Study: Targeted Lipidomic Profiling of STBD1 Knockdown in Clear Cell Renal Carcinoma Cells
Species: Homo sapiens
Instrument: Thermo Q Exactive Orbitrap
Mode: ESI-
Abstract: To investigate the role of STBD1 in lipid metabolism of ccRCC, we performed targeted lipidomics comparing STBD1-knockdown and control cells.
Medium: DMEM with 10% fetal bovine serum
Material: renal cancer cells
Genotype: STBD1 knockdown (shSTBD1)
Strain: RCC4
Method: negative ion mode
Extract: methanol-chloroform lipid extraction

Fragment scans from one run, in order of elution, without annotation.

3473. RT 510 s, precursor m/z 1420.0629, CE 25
1. (1141.894,3)
2. (1103.096,3)
3. (1101.113,3)
4. (721.500,36)
5. (720.498,41)
6. (537.997,2)
7. (458.478,3)
8. (437.284,9)
9. (436.283,16)
10. (419.279,4)
11. (418.272,4)
12. (348.377,3)
13. (302.221,31)
14. (301.218,100)
15. (258.231,5)
16. (257.228,22)
17. (203.180,3)
18. (80.057,3)

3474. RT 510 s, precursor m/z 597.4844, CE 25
1. (515.293,28)
2. (297.018,27)
3. (209.393,21)
4. (170.321,23)
5. (155.789,21)
6. (97.477,100)
7. (95.604,22)
8. (82.168,23)
9. (75.685,20)

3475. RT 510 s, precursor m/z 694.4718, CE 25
1. (595.969,12)
2. (158.975,87)
3. (115.919,100)
4. (100.932,34)
5. (82.017,9)
6. (81.899,11)

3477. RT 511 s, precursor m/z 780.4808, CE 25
1. (734.121,4)
2. (720.544,5)
3. (507.540,3)
4. (255.233,11)
5. (254.220,3)
6. (212.176,3)
7. (167.200,3)
8. (113.974,3)
9. (82.928,3)
10. (80.915,100)
11. (78.917,10)

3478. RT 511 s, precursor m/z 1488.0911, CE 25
1. (1058.569,17)
2. (788.520,60)
3. (767.880,16)
4. (720.494,29)
5. (703.003,15)
6. (581.108,21)
7. (339.851,14)
8. (327.232,100)
9. (301.217,33)
10. (283.243,28)
11. (281.248,79)
12. (91.860,14)

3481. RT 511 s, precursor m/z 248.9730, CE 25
1. (249.027,1)
2. (249.016,1)
3. (248.973,100)
4. (248.919,1)

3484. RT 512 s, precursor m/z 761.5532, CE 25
1. (729.210,13)
2. (701.562,30)
3. (674.486,100)
4. (673.476,13)
5. (420.259,33)
6. (419.257,25)
7. (392.229,16)
8. (391.228,13)
9. (284.268,33)
10. (283.265,62)
11. (282.253,13)
12. (281.249,21)
13. (255.232,26)
14. (152.995,63)
15. (138.954,9)
16. (78.957,24)

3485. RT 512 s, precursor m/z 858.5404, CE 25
1. (158.975,89)
2. (152.995,3)
3. (116.927,2)
4. (115.919,100)
5. (100.932,45)

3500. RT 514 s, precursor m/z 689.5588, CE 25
1. (689.565,100)
2. (641.462,1)
3. (580.939,2)
4. (580.860,2)
5. (580.772,1)
6. (553.801,1)
7. (424.249,2)
8. (282.252,16)
9. (281.249,16)
10. (256.237,4)
11. (255.233,8)
12. (254.221,12)
13. (253.217,17)
14. (228.205,16)
15. (227.201,24)
16. (168.042,46)
17. (140.011,2)
18. (78.958,15)

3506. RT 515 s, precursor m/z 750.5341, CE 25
1. (690.564,100)
2. (689.562,5)
3. (255.233,8)
4. (227.201,6)
5. (168.042,17)
6. (78.958,4)

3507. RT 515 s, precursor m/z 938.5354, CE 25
1. (698.715,2)
2. (599.477,2)
3. (526.879,2)
4. (440.892,2)
5. (241.012,3)
6. (180.973,5)
7. (112.984,100)

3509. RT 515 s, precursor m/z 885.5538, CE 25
1. (885.556,16)
2. (749.536,5)
3. (689.557,14)
4. (303.233,6)
5. (283.265,11)
6. (277.982,3)
7. (241.011,9)
8. (180.973,7)
9. (112.984,100)
10. (105.032,3)

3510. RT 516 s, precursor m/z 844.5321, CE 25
1. (788.365,4)
2. (487.673,4)
3. (281.249,3)
4. (183.136,3)
5. (112.984,100)
6. (108.953,4)
7. (92.101,3)

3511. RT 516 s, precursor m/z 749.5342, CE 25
1. (749.530,2)
2. (689.560,100)
3. (283.264,4)
4. (255.233,4)
5. (168.042,17)
6. (78.958,4)

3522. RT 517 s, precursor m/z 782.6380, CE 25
1. (722.616,100)
2. (714.507,7)
3. (581.130,7)
4. (440.403,5)
5. (317.911,5)
6. (281.249,12)
7. (253.217,18)
8. (168.042,18)
9. (108.100,5)

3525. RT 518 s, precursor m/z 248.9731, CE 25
1. (249.027,1)
2. (249.016,1)
3. (248.973,100)
4. (248.919,1)

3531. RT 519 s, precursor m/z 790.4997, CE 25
1. (730.540,44)
2. (722.513,64)
3. (438.299,27)
4. (327.230,9)
5. (322.780,9)
6. (301.218,100)
7. (282.251,8)
8. (281.250,47)
9. (269.249,9)
10. (257.228,23)
11. (255.233,8)
12. (253.216,42)
13. (241.217,66)
14. (135.822,8)

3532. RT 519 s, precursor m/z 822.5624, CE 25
1. (822.564,100)
2. (623.156,18)
3. (562.624,16)
4. (552.575,18)
5. (327.233,57)
6. (283.243,26)
7. (155.107,17)
8. (82.093,15)

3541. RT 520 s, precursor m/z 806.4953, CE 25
1. (738.505,32)
2. (691.148,4)
3. (630.322,4)
4. (537.819,4)
5. (452.279,12)
6. (303.233,100)
7. (259.242,5)
8. (255.233,47)
9. (232.254,4)
10. (230.117,4)
11. (140.011,5)

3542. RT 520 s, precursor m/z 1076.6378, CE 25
1. (998.660,85)
2. (935.928,9)
3. (782.599,7)
4. (574.841,7)
5. (417.241,43)
6. (307.717,7)
7. (281.249,100)
8. (260.910,8)
9. (197.139,7)
10. (168.967,7)
11. (152.995,18)

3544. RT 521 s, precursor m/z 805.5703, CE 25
1. (745.542,85)
2. (621.109,28)
3. (581.175,46)
4. (581.097,48)
5. (440.454,27)
6. (434.183,26)
7. (380.837,24)
8. (283.254,35)
9. (282.248,60)
10. (281.241,77)
11. (280.236,100)
12. (279.232,60)
13. (256.236,75)
14. (255.229,39)
15. (254.221,31)
16. (214.250,32)
17. (152.030,27)

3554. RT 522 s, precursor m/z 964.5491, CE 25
1. (421.734,2)
2. (405.020,2)
3. (349.174,2)
4. (274.030,2)
5. (180.972,5)
6. (112.984,100)

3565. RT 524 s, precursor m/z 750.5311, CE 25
1. (750.535,11)
2. (690.570,100)
3. (689.556,8)
4. (684.952,3)
5. (625.918,3)
6. (464.219,3)
7. (303.227,4)
8. (302.220,4)
9. (301.218,3)
10. (284.268,10)
11. (283.264,12)
12. (275.311,3)
13. (256.236,8)
14. (255.233,49)
15. (227.201,36)
16. (208.826,3)
17. (168.042,21)
18. (78.957,8)

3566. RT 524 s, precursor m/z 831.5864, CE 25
1. (771.564,55)
2. (602.409,12)
3. (594.026,14)
4. (581.126,31)
5. (581.041,24)
6. (367.241,12)
7. (283.255,34)
8. (282.251,75)
9. (281.245,76)
10. (280.236,100)
11. (279.233,58)
12. (185.081,12)
13. (124.075,13)

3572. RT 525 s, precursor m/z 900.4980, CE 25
1. (832.511,5)
2. (780.274,4)
3. (764.522,50)
4. (724.176,5)
5. (478.294,8)
6. (373.896,4)
7. (329.249,9)
8. (304.235,5)
9. (303.233,100)
10. (303.201,7)
11. (281.248,33)
12. (278.056,4)
13. (259.243,6)
14. (255.233,4)
15. (241.011,7)
16. (158.906,4)
17. (116.927,4)
18. (112.984,25)

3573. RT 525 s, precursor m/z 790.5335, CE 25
1. (790.540,22)
2. (730.541,12)
3. (722.503,2)
4. (478.295,9)
5. (329.249,100)
6. (301.217,6)
7. (285.260,8)
8. (281.248,73)
9. (269.249,9)
10. (267.233,2)
11. (253.217,13)
12. (241.217,8)
13. (227.201,6)
14. (196.037,3)
15. (140.011,6)

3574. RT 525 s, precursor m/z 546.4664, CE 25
1. (376.151,91)
2. (280.314,87)
3. (227.147,80)
4. (180.028,100)

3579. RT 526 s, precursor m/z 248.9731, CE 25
1. (248.973,100)
2. (112.984,1)

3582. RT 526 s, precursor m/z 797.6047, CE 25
1. (737.583,33)
2. (466.293,5)
3. (288.293,100)
4. (241.217,40)
5. (168.042,3)
6. (81.955,2)

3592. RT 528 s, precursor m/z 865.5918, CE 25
1. (288.294,2)
2. (112.984,100)

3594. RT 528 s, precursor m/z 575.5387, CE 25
1. (554.073,11)
2. (529.533,100)
3. (443.104,12)
4. (282.244,15)
5. (185.847,11)

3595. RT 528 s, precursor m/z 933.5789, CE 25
1. (180.973,8)
2. (112.984,100)

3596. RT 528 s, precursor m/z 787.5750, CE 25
1. (737.584,34)
2. (700.501,21)
3. (699.499,3)
4. (466.296,5)
5. (420.259,7)
6. (419.256,4)
7. (418.242,3)
8. (417.242,4)
9. (288.293,100)
10. (284.267,8)
11. (283.264,12)
12. (282.252,7)
13. (281.248,8)
14. (280.236,5)
15. (241.217,36)
16. (152.995,13)
17. (96.968,3)
18. (78.957,10)

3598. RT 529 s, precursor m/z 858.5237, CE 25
1. (790.536,39)
2. (744.776,9)
3. (586.564,8)
4. (478.293,12)
5. (329.249,100)
6. (329.212,13)
7. (311.976,9)
8. (308.194,8)
9. (285.257,9)
10. (281.248,55)
11. (150.010,8)
12. (130.943,7)
13. (116.970,7)
14. (112.984,71)
15. (104.952,27)
16. (96.122,7)

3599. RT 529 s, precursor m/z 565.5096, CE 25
1. (416.832,66)
2. (401.704,83)
3. (400.051,69)
4. (146.705,69)
5. (97.479,100)

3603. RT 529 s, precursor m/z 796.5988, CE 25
1. (736.576,38)
2. (466.293,6)
3. (287.286,100)
4. (241.217,37)
5. (168.043,3)

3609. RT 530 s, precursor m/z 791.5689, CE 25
1. (731.542,90)
2. (731.415,6)
3. (330.252,60)
4. (329.248,83)
5. (285.259,6)
6. (282.252,72)
7. (281.248,100)
8. (268.236,35)
9. (267.233,57)
10. (256.236,26)
11. (255.233,54)
12. (254.220,6)
13. (253.217,6)
14. (242.220,30)
15. (241.217,52)
16. (227.201,7)
17. (196.037,5)
18. (140.011,9)

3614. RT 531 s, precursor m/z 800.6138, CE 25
1. (740.594,79)
2. (739.588,9)
3. (738.587,4)
4. (625.562,3)
5. (468.301,5)
6. (467.302,3)
7. (291.303,16)
8. (290.299,60)
9. (289.296,100)
10. (288.293,71)
11. (279.234,3)
12. (244.225,3)
13. (243.224,15)
14. (242.220,38)
15. (241.217,29)
16. (230.107,3)
17. (225.072,3)
18. (168.043,4)

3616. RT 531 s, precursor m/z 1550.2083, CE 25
1. (797.606,3)
2. (737.583,67)
3. (466.293,6)
4. (288.317,2)
5. (288.293,100)
6. (288.260,4)
7. (287.286,7)
8. (241.217,37)
9. (168.043,3)
10. (97.478,6)
11. (81.955,5)

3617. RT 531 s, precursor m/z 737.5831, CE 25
1. (737.582,17)
2. (677.531,2)
3. (466.292,4)
4. (288.293,100)
5. (241.217,33)
6. (227.201,3)
7. (168.042,3)

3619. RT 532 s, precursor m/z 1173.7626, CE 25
1. (1173.761,100)
2. (1047.019,12)
3. (687.083,11)
4. (618.570,12)
5. (409.952,11)
6. (165.940,10)
7. (162.953,13)

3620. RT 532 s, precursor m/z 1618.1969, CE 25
1. (1520.915,6)
2. (1411.574,6)
3. (306.565,5)
4. (288.293,11)
5. (230.502,7)
6. (180.792,4)
7. (174.116,5)
8. (170.612,5)
9. (116.791,5)
10. (112.984,100)
11. (97.476,37)
12. (92.850,5)

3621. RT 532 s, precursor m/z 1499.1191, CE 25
1. (1210.420,5)
2. (1186.387,5)
3. (848.758,4)
4. (830.467,4)
5. (747.514,50)
6. (746.514,43)
7. (711.039,5)
8. (437.288,11)
9. (436.286,28)
10. (418.273,8)
11. (328.237,37)
12. (327.233,100)
13. (284.245,15)
14. (283.243,39)
15. (229.195,9)
16. (140.011,5)

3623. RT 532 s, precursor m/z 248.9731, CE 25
1. (249.026,1)
2. (248.973,100)
3. (248.919,1)

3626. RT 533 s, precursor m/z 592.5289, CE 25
1. (519.797,91)
2. (311.981,97)
3. (231.158,100)
4. (184.893,87)
5. (176.147,93)

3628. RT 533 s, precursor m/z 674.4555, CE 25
1. (674.456,100)
2. (630.470,13)
3. (628.448,91)
4. (614.438,19)
5. (582.444,27)
6. (534.425,19)
7. (401.186,15)
8. (383.176,65)
9. (343.183,24)
10. (227.201,16)
11. (185.949,30)
12. (177.957,25)
13. (159.933,20)
14. (141.959,12)
15. (105.934,11)
16. (104.926,12)
17. (103.919,95)
18. (87.924,21)

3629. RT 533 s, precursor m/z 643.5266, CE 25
1. (112.984,100)
2. (97.480,7)

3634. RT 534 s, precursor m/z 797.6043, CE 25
1. (737.583,40)
2. (466.294,5)
3. (288.293,100)
4. (241.217,33)
5. (168.042,2)
6. (81.955,3)

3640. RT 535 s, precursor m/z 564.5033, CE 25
1. (339.961,29)
2. (224.901,27)
3. (148.203,24)
4. (138.973,25)
5. (97.483,23)
6. (97.477,100)
7. (78.180,25)
8. (75.633,24)

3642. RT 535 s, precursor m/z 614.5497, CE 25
1. (529.531,21)
2. (449.988,15)
3. (225.393,14)
4. (198.577,14)
5. (146.554,16)
6. (121.414,14)
7. (101.223,18)
8. (97.848,13)
9. (97.479,100)
10. (84.007,31)

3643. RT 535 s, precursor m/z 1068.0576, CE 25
1. (1068.058,100)
2. (555.529,13)
3. (554.530,3)
4. (364.014,3)
5. (316.863,3)

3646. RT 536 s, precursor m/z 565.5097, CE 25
1. (409.321,100)
2. (373.699,93)
3. (153.880,81)
4. (123.861,86)
5. (111.139,88)

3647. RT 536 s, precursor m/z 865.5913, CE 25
1. (112.984,100)

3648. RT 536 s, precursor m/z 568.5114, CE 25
1. (522.490,100)
2. (350.416,11)
3. (280.264,16)
4. (223.205,13)

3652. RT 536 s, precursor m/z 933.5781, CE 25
1. (619.472,2)
2. (180.973,7)
3. (112.984,100)

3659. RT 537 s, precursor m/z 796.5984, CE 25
1. (736.577,36)
2. (466.295,5)
3. (287.286,100)
4. (241.217,34)
5. (168.042,3)

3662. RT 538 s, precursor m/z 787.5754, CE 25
1. (737.586,37)
2. (700.500,17)
3. (690.665,4)
4. (535.126,4)
5. (466.294,4)
6. (419.260,4)
7. (373.893,4)
8. (288.292,100)
9. (284.269,4)
10. (283.050,4)
11. (282.254,5)
12. (281.249,10)
13. (253.217,4)
14. (241.217,36)
15. (168.043,5)
16. (152.995,11)
17. (78.964,4)
18. (78.957,7)

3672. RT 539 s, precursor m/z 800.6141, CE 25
1. (740.598,73)
2. (713.509,32)
3. (558.468,11)
4. (441.457,12)
5. (431.256,22)
6. (295.263,34)
7. (291.300,17)
8. (290.299,63)
9. (289.296,100)
10. (288.293,86)
11. (284.268,11)
12. (281.249,22)
13. (279.233,14)
14. (242.220,34)
15. (241.217,34)
16. (152.994,21)
17. (84.047,11)
18. (78.957,13)

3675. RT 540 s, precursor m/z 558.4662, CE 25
1. (313.967,32)
2. (271.732,37)
3. (214.558,32)
4. (157.804,28)
5. (153.234,36)
6. (116.450,32)
7. (97.481,100)
8. (97.474,63)

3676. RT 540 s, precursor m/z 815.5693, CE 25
1. (747.514,22)
2. (615.592,10)
3. (581.186,14)
4. (581.109,13)
5. (419.283,11)
6. (328.235,37)
7. (327.233,44)
8. (284.245,22)
9. (283.243,19)
10. (112.984,100)
